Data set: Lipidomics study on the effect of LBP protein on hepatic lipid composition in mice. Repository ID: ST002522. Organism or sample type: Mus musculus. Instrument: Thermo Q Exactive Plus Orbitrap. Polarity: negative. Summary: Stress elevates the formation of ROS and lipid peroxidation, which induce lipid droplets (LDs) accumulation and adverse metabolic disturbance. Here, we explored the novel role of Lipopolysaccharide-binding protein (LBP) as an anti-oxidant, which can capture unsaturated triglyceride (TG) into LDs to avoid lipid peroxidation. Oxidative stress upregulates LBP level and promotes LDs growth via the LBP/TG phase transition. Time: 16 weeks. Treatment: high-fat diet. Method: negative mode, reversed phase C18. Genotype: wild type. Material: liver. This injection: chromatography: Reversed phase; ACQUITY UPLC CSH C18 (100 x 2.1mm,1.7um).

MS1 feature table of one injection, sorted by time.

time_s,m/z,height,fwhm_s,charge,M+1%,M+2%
617,926.510,2.0e5,7,-,-,-
617,1068.504,1.8e5,7,-,-,-
617,1053.534,1.0e5,4,-,-,-
617,762.503,7.6e4,15,-,-,-
618,1472.873,3.3e5,7,1,84,-
618,1058.548,3.1e5,7,1,74,26
618,727.524,1.6e5,7,-,-,-
618,980.531,1.4e5,6,-,-,-
618,1126.535,1.3e5,7,-,-,-
618,226.964,9.5e4,8,-,-,-
618,299.917,8.3e4,13,-,-,-
618,209.080,4.6e4,15,-,-,-
619,242.942,2.9e5,7,-,-,-
619,378.916,2.2e5,5,-,-,-
619,318.735,2.2e5,5,-,-,-
619,310.929,2.1e5,5,-,-,-
619,326.901,1.6e5,7,-,-,-
619,230.954,1.5e5,17,-,-,-
619,446.903,1.4e5,5,-,-,-
619,736.525,1.4e5,7,1,29,-
619,210.948,1.2e5,15,-,-,-
619,306.935,1.2e5,13,-,-,-
619,333.133,1.0e5,5,-,-,-
619,367.904,1.0e5,5,-,-,-
619,387.112,9.5e4,15,-,-,-
619,304.912,9.5e4,5,-,-,-
619,266.149,7.9e4,5,-,-,-
619,320.884,7.6e4,7,-,-,-
619,946.501,6.2e4,5,-,-,-
619,362.938,6.1e4,5,-,-,-
621,316.946,3.6e5,7,-,-,-
621,394.888,3.2e5,7,-,-,-
621,536.501,2.4e5,5,-,-,-
621,902.510,1.2e5,7,-,-,-
621,493.239,8.8e4,13,-,-,-
621,258.914,8.6e4,8,-,-,-
621,827.560,8.2e4,5,-,-,-
621,852.570,6.6e4,5,-,-,-
621,341.107,6.2e4,12,-,-,-
621,289.883,4.7e4,5,-,-,-
622,1112.493,1.3e5,11,-,-,-
622,972.516,9.6e4,9,-,-,-
622,281.174,5.7e4,13,-,-,-
623,690.505,2.9e5,7,1,32,-
623,242.174,1.2e5,15,-,-,-
623,699.475,8.7e4,15,-,-,-
623,299.184,6.8e4,14,-,-,-
623,486.349,6.6e4,12,-,-,-
623,293.210,4.9e4,10,-,-,-
625,207.904,2.4e5,7,-,-,-
625,301.538,2.2e5,7,-,-,-
625,215.020,1.7e5,15,-,-,-
625,982.535,1.4e5,12,1,71,-
625,1017.522,1.2e5,8,-,-,-
625,325.200,9.9e4,81,-,-,-
625,224.644,9.9e4,7,-,-,-
625,341.267,7.6e4,9,-,-,-
625,527.391,7.3e4,37,-,-,-
625,217.106,6.7e4,38,-,-,-
625,316.034,6.3e4,11,-,-,-
625,269.174,5.8e4,13,-,-,-
625,205.024,5.1e4,15,-,-,-
625,275.112,3.9e4,7,-,-,-
626,847.576,3.4e5,9,1,42,-
626,882.548,3.2e5,9,1,57,-
626,914.547,3.1e5,9,1,71,-
626,912.495,2.6e5,8,1,51,-
626,858.610,2.4e5,9,-,-,-
626,944.567,1.9e5,9,1,81,47
626,794.567,1.7e5,7,-,-,-
626,890.541,1.7e5,11,1,55,-
626,1752.149,1.6e5,7,1,90,-
626,283.262,1.1e5,45,-,-,-
626,1012.556,9.7e4,9,-,-,-
626,297.169,9.6e4,10,-,-,-
626,1021.514,9.2e4,9,-,-,-
626,312.224,7.5e4,16,-,-,-
626,1643.188,7.4e4,6,-,-,-
626,307.189,5.6e4,15,-,-,-
626,224.895,5.5e4,6,-,-,-
626,213.013,5.4e4,13,-,-,-
626,255.195,5.2e4,7,-,-,-
626,537.485,4.5e4,12,-,-,-
628,1096.516,2.0e5,11,-,-,-
628,301.545,1.9e5,7,-,-,-
628,892.600,1.7e5,5,-,-,-
628,1044.502,1.7e5,11,1,79,-
628,956.531,1.6e5,12,1,82,-
628,792.576,1.6e5,5,-,-,-
628,1013.557,1.2e5,5,-,-,-
628,950.538,1.2e5,7,-,-,-
628,1024.520,8.9e4,11,-,-,-
628,724.523,7.8e4,5,-,-,-
628,215.986,7.7e4,15,-,-,-
628,213.075,7.6e4,16,-,-,-
628,221.153,6.6e4,13,-,-,-
628,285.906,6.5e4,13,-,-,-
628,303.143,6.3e4,12,-,-,-
628,754.534,6.2e4,12,-,-,-
628,275.148,5.9e4,12,-,-,-
